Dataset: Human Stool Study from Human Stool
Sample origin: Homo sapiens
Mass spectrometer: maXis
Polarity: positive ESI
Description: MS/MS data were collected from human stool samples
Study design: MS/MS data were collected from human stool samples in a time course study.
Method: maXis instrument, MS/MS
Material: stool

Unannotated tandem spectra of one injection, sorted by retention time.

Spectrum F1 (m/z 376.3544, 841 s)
98.0969   9; 98.9828   8; 105.0330   8; 112.0751   15; 121.1031   7; 131.0850   7; 138.0855   7; 146.9521   7; 150.9816   8; 159.0739   8; 161.1414   8; 162.1295   8; 166.1208   7; 171.1141   7; 171.1557   8; 180.2076   7; 205.1709   7; 206.0231   8; 209.0556   7; 211.0838   10; 221.1795   7; 222.1946   8; 236.1951   7; 243.1713   7; 249.2624   8; 264.2288   8; 275.2118   8; 282.2471   11; 305.1620   7; 333.2355   7; 336.3306   7; 343.2078   8; 362.2226   7; 373.4456   7; 374.3373   7; 376.3523   100

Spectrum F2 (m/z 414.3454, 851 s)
95.0882   5; 109.0969   5; 122.0721   4; 122.0982   4; 123.0789   10; 137.0619   6; 137.1340   4; 138.0672   6; 145.0995   5; 150.0675   27; 151.0743   100; 152.0778   14; 152.1062   4; 159.0715   6; 163.0740   4; 163.1117   4; 164.0807   5; 176.0836   5; 177.0889   18; 178.0929   7; 178.9929   4; 189.0087   4; 190.0239   4; 190.0939   4; 191.1053   17; 192.1035   9; 205.1251   6; 219.1739   4; 231.1301   4; 276.1987   4; 306.7370   5; 367.3266   4; 375.1724   4; 414.3470   18

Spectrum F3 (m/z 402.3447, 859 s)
77.0527   12; 107.0821   12; 109.0638   12; 110.0708   12; 122.0754   12; 135.0819   11; 136.0517   50; 137.0572   100; 138.0712   18; 144.0558   10; 149.0560   12; 149.0943   12; 149.1337   10; 150.0672   24; 150.1306   10; 159.0741   10; 162.0664   11; 163.0725   31; 172.1246   12; 172.1559   10; 177.0891   74; 178.0966   34; 191.1048   14; 192.1177   11; 194.1287   12; 195.0937   12; 205.1170   11; 219.1741   10; 233.2263   12; 235.0207   13; 269.1454   11; 284.9756   10; 359.1840   11; 373.3001   13; 385.1407   11; 402.3499   46

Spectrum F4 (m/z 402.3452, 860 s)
107.0463   6; 109.0648   5; 121.0696   4; 123.0442   4; 136.0522   28; 137.0585   100; 138.0667   37; 149.0584   7; 149.0965   10; 150.0661   19; 163.0737   13; 164.0787   5; 177.0895   85; 178.0926   12; 191.1040   8; 402.3440   39

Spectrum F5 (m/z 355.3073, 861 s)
98.8564   9; 101.9755   7; 102.0378   9; 107.0883   7; 109.0990   8; 125.0547   12; 133.0955   7; 134.0695   8; 143.0769   9; 145.1074   9; 160.1086   12; 174.1085   20; 176.1456   9; 178.8786   12; 186.0147   11; 186.1134   25; 187.1223   66; 188.1224   8; 191.0667   8; 199.1187   15; 199.1458   9; 200.1290   11; 201.0381   8; 209.1219   7; 211.1386   9; 225.0602   7; 225.1411   10; 257.1862   7; 266.2120   7; 287.2315   8; 312.3251   11; 327.2827   7; 338.3279   8; 340.2865   15; 341.2880   12; 355.3034   100

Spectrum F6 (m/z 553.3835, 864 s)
179.1043   4; 186.1174   4; 187.1520   4; 209.1559   5; 217.1946   4; 263.1949   15; 264.1996   5; 298.2735   5; 298.8883   4; 310.8092   4; 312.1641   6; 313.1768   100; 314.1834   26; 315.1753   10; 337.1727   5; 422.8326   4; 424.3220   7; 538.9979   6; 553.3806   58

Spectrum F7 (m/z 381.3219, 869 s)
49.0543   11; 57.0547   8; 76.0405   11; 93.0719   11; 102.0376   9; 139.1431   10; 144.0890   10; 147.0821   10; 159.0914   7; 169.0143   9; 171.0048   9; 173.1039   9; 174.1120   8; 181.0463   8; 185.0100   7; 187.1220   47; 193.1934   11; 197.1365   8; 201.0913   7; 201.1449   9; 205.0227   8; 205.1537   14; 210.1281   8; 212.1246   7; 213.1333   8; 214.1734   10; 270.1993   9; 284.0866   10; 325.3110   8; 326.1828   9; 338.3456   9; 339.2713   8; 341.2036   8; 345.0919   8; 366.2971   11; 381.3214   100

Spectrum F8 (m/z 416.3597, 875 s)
150.0667   30; 151.0742   100; 152.0777   19; 164.0823   8; 177.0897   11; 191.1059   31; 416.3619   43

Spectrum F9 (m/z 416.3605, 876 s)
150.0663   21; 151.0742   100; 152.0791   14; 177.0888   4; 191.1045   23; 416.3595   24

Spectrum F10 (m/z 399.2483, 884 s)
97.0975   60; 101.9635   64; 105.0707   74; 109.0979   72; 119.0859   66; 123.1171   71; 133.1003   79; 134.9756   67; 137.1342   56; 147.1146   89; 151.1431   92; 158.9613   59; 163.1455   82; 182.0617   72; 185.1050   62; 189.1662   56; 201.0155   61; 201.1611   62; 204.0310   80; 205.1882   60; 207.2001   59; 215.1815   72; 218.1894   76; 243.1948   56; 247.2366   63; 284.2538   72; 299.1228   72; 325.1754   61; 336.1414   66; 353.3536   62; 369.1066   63; 383.3055   62; 384.3570   67; 397.3127   62; 397.3604   61; 397.4196   100

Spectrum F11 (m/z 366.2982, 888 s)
118.0773   17; 133.0885   13; 138.0643   13; 145.0786   13; 150.9892   18; 164.9919   12; 172.0918   12; 173.1080   24; 173.1352   15; 174.1147   13; 177.0541   15; 183.1816   12; 184.8966   12; 186.1238   17; 187.1225   100; 199.1210   35; 200.1220   17; 203.1771   13; 206.1572   13; 213.1305   14; 231.0878   11; 231.1785   15; 263.1622   12; 282.1002   16; 282.1970   11; 298.2190   11; 303.2448   12; 319.1917   17; 319.2166   12; 321.0304   11; 321.2406   11; 323.1530   12; 325.2035   12; 326.2118   14; 327.2241   31; 349.3088   12

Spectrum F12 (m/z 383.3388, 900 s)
132.0015   3; 145.0188   5; 146.0883   4; 164.1453   4; 172.0988   4; 174.1090   5; 174.1410   4; 186.1144   8; 187.1208   56; 188.1263   9; 197.1144   5; 199.1456   5; 200.1296   8; 201.1394   4; 203.1431   4; 211.1168   5; 213.0464   4; 213.1372   10; 215.1463   4; 220.9047   4; 228.1541   4; 231.0606   6; 238.2495   3; 254.1032   4; 311.2128   4; 330.1909   5; 332.9164   4; 356.3038   4; 360.2657   4; 368.3143   8; 368.3658   4; 369.3138   7; 370.3331   4; 370.7885   4; 381.3200   17; 383.3357   100

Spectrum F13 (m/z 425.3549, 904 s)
98.9671   10; 135.1210   11; 137.1000   11; 149.0890   11; 149.1433   11; 163.1142   16; 165.0888   100; 173.1404   15; 175.0182   10; 175.1113   21; 177.0956   11; 186.9783   10; 191.1076   18; 197.2121   13; 203.1063   11; 204.1225   12; 205.1213   29; 207.1517   12; 215.1387   12; 219.1327   17; 231.0516   10; 233.1528   18; 237.1156   11; 257.2275   11; 273.0828   11; 275.2350   17; 281.0929   10; 283.9897   9; 298.2637   14; 302.1417   11; 312.2201   10; 380.4192   14; 382.3251   12; 396.3462   11; 423.3770   10; 425.3539   10

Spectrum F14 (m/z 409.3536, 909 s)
109.0658   3; 138.0972   2; 145.0188   3; 149.1337   3; 174.1105   3; 185.0590   5; 185.8060   2; 186.1152   5; 187.1207   36; 188.1264   9; 196.0721   2; 199.1158   13; 199.1654   3; 200.1253   10; 210.9136   3; 213.0407   3; 214.2470   3; 225.1259   3; 227.1456   4; 256.1891   3; 270.3141   2; 281.1930   3; 288.1621   3; 291.2646   3; 310.2390   2; 312.8387   2; 317.0718   4; 349.3222   2; 359.0257   2; 366.1748   3; 367.3055   2; 367.3422   4; 394.3322   4; 395.3335   5; 396.3345   2; 409.3539   100

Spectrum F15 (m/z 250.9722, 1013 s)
80.9021   9; 98.9886   10; 113.9638   21; 114.9624   31; 115.9609   100; 116.9646   10; 128.8924   11; 133.9700   29; 135.9667   13; 136.9281   8; 145.0606   9; 146.9847   14; 149.8736   13; 159.0101   9; 165.0009   11; 169.8697   9; 177.9772   9; 179.0741   9; 186.8629   9; 188.8791   8; 188.9364   9; 194.9234   8; 198.8809   13; 198.9033   11; 198.9265   13; 207.9150   10; 208.9479   10; 209.0289   8; 209.9521   9; 211.8631   8; 211.9876   11; 215.9506   8; 224.9287   15; 226.9266   10; 227.9128   8; 243.8831   9
